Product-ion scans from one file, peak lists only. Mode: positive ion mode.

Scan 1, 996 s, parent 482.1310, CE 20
# > 30 %
267.0891 441.1059
# 5–30 %
168.0105 184.8308 249.0784 283.0838 288.1606 305.1861 306.1138 306.1357 306.1690 306.1892 307.0834 309.0996 336.1969 353.0889 363.1115 377.9305 381.0839 381.1220 391.0153 441.1418 459.1170 459.1514 460.3572
# ≤ 5 %
195.7877 211.8114 254.7531 274.2672 287.7016 292.2733 325.0928 397.3883

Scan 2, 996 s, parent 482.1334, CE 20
# > 30 %
267.0893 441.1057
# 5–30 %
171.0799 249.0777 265.0739 271.2057 283.0841 286.8623 305.1865 306.1896 307.0838 309.1004 325.0951 349.2775 363.1114 381.0842 397.1158 423.1337 459.1161
# ≤ 5 %
108.9442 197.1878 286.8439 304.8542 400.2756

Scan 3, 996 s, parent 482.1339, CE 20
# > 30 %
267.0894 306.1902 441.1064
# 5–30 %
166.0868 176.8128 180.1024 215.0959 220.9278 265.0741 305.1865 307.0848 309.0992 325.0950 363.1128 381.0856 397.1174 435.1666 442.1071 459.1166 462.0477

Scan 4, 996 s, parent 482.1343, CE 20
# > 30 %
267.0893 306.1898 441.1062
# 5–30 %
67.9724 169.9207 180.1022 224.8449 249.0792 268.2371 275.0395 305.1868 307.0846 309.7156 325.0962 353.9733 362.4109 381.0852 397.1172 423.0938 455.6642 459.1171
# ≤ 5 %
87.9941

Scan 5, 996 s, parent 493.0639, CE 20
# > 30 %
317.0323
# 5–30 %
316.1541 317.1017 317.1532
# ≤ 5 %
53.9608 86.0144 115.8479 183.0697 271.3012 281.1195 299.1274 330.8204 342.7990 360.0947 491.5100 493.0631

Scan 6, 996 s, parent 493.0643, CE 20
# > 30 %
317.0320
# 5–30 %
316.1544 317.1579 493.0626
# ≤ 5 %
69.9100 91.9540 206.9193 220.9029 270.9160 317.1021 317.1846 318.0389 415.8500 424.0106 431.0423

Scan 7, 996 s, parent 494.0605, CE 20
# > 30 %
318.0306
# 5–30 %
317.0326
# ≤ 5 %
54.9078 70.0254 105.0505 166.0096 172.0132 174.9800 318.1342 328.7585 350.4051 429.9922 440.7855 494.0642

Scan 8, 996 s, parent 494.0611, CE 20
# > 30 %
318.0302
# 5–30 %
178.2250 317.0320
# ≤ 5 %
66.9163 68.9915 118.9680 203.1279 259.8674 276.6983 318.1335 318.1680 368.4101 430.0009 443.9014 450.1695 475.8114 494.0632

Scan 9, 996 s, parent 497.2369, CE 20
# > 30 %
497.2377
# ≤ 5 %
50.9021 79.0228 79.0873 131.1402 159.8543 201.2290 268.1283 282.2015 463.0783 478.0497

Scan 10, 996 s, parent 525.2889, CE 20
# > 30 %
525.2885
# 5–30 %
68.9910 220.8329 260.1209 274.0236 304.2255 316.9774 322.7848 349.2001 415.7568 416.9901 440.3933 473.0338 495.7011 510.4140
# ≤ 5 %
183.2041

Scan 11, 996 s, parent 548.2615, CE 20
# > 30 %
548.2612
# ≤ 5 %
59.0159 85.9496 99.0766 114.0662 156.0771 163.9616 185.1755 289.3457 305.9017 386.9875 441.8318 448.2575 530.5187 540.2311

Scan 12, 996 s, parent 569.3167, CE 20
# > 30 %
569.3156
# 5–30 %
168.8976 230.2801 291.7490 448.4418
# ≤ 5 %
61.8925 214.8110 266.8293

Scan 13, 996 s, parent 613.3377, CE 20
# > 30 %
613.3414
# 5–30 %
161.1315 199.8110 363.4054 435.1141 441.2819 523.7987
# ≤ 5 %
51.0632 87.8950 238.9486 357.8331

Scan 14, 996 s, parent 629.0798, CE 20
# > 30 %
352.0277 629.0800
# 5–30 %
296.0704 334.0173 481.5488 482.0507 533.0473
# ≤ 5 %
58.9562 59.0101 69.0579 115.1097 119.0254 120.9234 133.9794 177.0948 178.2262 185.8625 190.1227 218.2418 255.9950 273.9853 274.0052 343.0226 343.7965 366.0429 370.0384 375.0435 377.2173 433.5331 434.3498 446.5009 452.9951 551.0560 581.0009

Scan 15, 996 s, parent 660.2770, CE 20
# > 30 %
176.0707
# 5–30 %
309.1809 352.1040 484.2456
# ≤ 5 %
66.9145 89.0421 126.0432 163.9371 171.0800 187.1077 267.9299 288.6933 291.1720 312.0408 359.1614 367.4312 400.2970 442.0255 527.5154 527.5566 558.5078 609.8184

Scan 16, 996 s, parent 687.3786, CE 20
# > 30 %
687.3787
# ≤ 5 %
131.9402 171.0323 175.0631 186.9792 193.0756 214.0677 367.3881 511.2292 512.4935 516.9244 578.9842 586.9907 606.4395 666.8491

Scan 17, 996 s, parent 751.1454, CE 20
# > 30 %
322.0606 352.0719 396.0617 456.0835
# 5–30 %
236.0607 254.0709 264.0191 280.0497 296.0699 318.0515 321.0630 323.0727 351.0734 364.0716 382.0829 438.0725 575.2607
# ≤ 5 %
155.9826 281.9152 282.0303 294.0298 317.1762 334.0621 340.0342 340.0714 353.0827 353.9977 354.0537 376.0731 377.0895 395.0608 450.1773 503.8236 724.2089 727.3619 748.8542

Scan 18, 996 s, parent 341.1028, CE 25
# > 30 %
251.1073 269.1180
# 5–30 %
116.0020 169.1340 210.0805 252.0915 287.1277
# ≤ 5 %
51.0072 59.9250 70.9239 81.9343 90.9253 97.9918 100.0758 131.8923 134.0128 152.1465 188.8280 190.1312 198.8940 228.0916 267.1027 270.1027 289.8940 299.1190 313.1071 317.0566

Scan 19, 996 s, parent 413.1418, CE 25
# > 30 %
237.1085
# 5–30 %
237.1837 238.1120
# ≤ 5 %
95.0837 255.0529 273.0636 413.1421

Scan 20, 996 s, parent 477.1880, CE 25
# > 30 %
182.0970
# ≤ 5 %
135.9359 167.0745 283.0294 301.0724 301.1564 319.0512 404.2705

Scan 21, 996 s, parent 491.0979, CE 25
# > 30 %
315.0540 371.0438
# 5–30 %
171.0801 172.9862 190.9977 233.0082 291.0541 297.0434 316.0139 327.0543 333.0636 369.0643 373.0596 383.0437 389.0535 390.0155 413.0536 431.0663
# ≤ 5 %
51.9660 144.0893 179.2014 212.8889 235.8389 249.1382 251.2910 335.2029 345.0634 359.8518 365.4110 384.7502 393.0240 404.0338 432.0232

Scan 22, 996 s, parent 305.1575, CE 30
# > 30 %
305.1573
# ≤ 5 %
180.1020 287.1275

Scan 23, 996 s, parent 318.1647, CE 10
# > 30 %
318.1650
# 5–30 %
274.0225
# ≤ 5 %
60.0673 62.9451 83.0422 103.0295 110.0084 129.0284 142.0360 148.8857 164.0491 171.0631 177.0809 178.2283 186.0624 199.0944 208.0755 214.1309 222.1370 239.0655 257.0498 277.0529 277.0754 279.0304 295.0877 300.1259

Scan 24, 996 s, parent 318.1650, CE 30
# > 30 %
274.0225
# 5–30 %
85.0286 129.0285 159.0650 168.9977 239.0656 295.0896
# ≤ 5 %
58.9139 60.9923 81.9873 92.9652 102.0912 115.0575 154.0283 163.0172 171.0638 196.1317 224.0418 235.0421 239.8060 239.8204 253.9565 291.0041 293.0735 295.1207 301.3614

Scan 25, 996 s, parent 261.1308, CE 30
# > 30 %
261.1309
# 5–30 %
237.9083
# ≤ 5 %
56.9642 84.9592 85.0278 129.9020 147.9126 157.8971 158.0597 165.9232 175.0275 175.9077 193.9183 219.8976 239.0590 255.9189

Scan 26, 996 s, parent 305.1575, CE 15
# > 30 %
305.1574
# ≤ 5 %
180.1021

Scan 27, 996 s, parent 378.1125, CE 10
# > 30 %
378.1124
# ≤ 5 %
378.2316

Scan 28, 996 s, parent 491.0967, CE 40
# > 30 %
171.0802 291.0537 297.0431 309.0644 315.0538
# 5–30 %
98.9752 116.9859 116.9969 134.9964 135.0072 156.0686 168.9799 183.0240 190.9969 205.0131 227.0370 245.0487 248.0247 260.0230 263.0584 269.0482 287.0585 288.0188 295.0892 306.0295 316.0135 320.3222 333.0643 346.0254 371.0439 373.0591 400.0361 425.1320
# ≤ 5 %
98.9868 138.9975 181.0257

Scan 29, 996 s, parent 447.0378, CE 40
# > 30 %
171.0803 285.0205
# 5–30 %
174.9688 195.0801 227.0152 242.0021 243.0100 245.0259 257.0266 267.0099 273.0206 289.1326 297.0198 303.0302 313.0147 380.9594
# ≤ 5 %
57.0697 70.0653 144.9581 168.1017 173.8060 207.0540 247.8302 255.0102 261.2874 295.8362 298.3324 332.4080 372.8251 393.0112 406.2296 439.2736

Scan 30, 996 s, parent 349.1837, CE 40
# > 30 %
349.1833
# ≤ 5 %
55.9801 86.0965 89.9705 91.0542 97.1015 104.9167 136.8389 146.9454 173.0788 176.0381 178.0249 178.2254 180.9798 264.0890 265.1224 293.1267

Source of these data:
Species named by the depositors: Homo sapiens
Study: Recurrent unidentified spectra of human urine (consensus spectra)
